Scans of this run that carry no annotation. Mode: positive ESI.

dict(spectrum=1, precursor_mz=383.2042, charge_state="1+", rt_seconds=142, ions={383.2050: 100, 130.0500: 9, 173.1174: 8, 319.2245: 7, 280.7495: 5, 109.8850: 4, 102.9577: 4, 57.0708: 4})

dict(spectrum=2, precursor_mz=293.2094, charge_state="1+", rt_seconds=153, ions={293.2093: 100, 81.0703: 11, 95.0858: 10, 93.0700: 6, 137.0968: 6, 69.0702: 6, 123.1166: 5, 196.7727: 5, 148.9906: 5, 67.0546: 5, 135.1168: 5, 141.0358: 4})

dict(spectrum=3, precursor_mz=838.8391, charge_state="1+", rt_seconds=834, ions={226.9518: 100, 158.9644: 55, 90.9768: 39, 362.9261: 25, 430.9138: 11, 379.7376: 5, 468.6765: 5, 227.9565: 5, 251.7813: 4, 209.1685: 4})

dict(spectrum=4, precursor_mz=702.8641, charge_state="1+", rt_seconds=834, ions={226.9520: 100, 158.9644: 64, 90.9768: 51, 362.9271: 16, 102.9513: 4, 145.1778: 4, 98.1165: 4, 162.9938: 4, 103.9941: 4, 98.0271: 3, 63.0276: 3})

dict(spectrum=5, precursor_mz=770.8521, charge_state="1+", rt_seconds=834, ions={226.9517: 100, 158.9643: 56, 90.9768: 47, 362.9276: 16, 294.9374: 9, 430.9129: 8, 343.3567: 7, 91.8689: 6, 480.7621: 6, 333.6744: 6, 156.1526: 6, 80.9480: 6, 127.9652: 6, 284.8271: 6})

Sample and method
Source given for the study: Bacteria
Instrument: Q Exactive
Sample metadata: strain: JB232; treatment: iron added
Dataset: Cheese culture extracts 20190516
Accession: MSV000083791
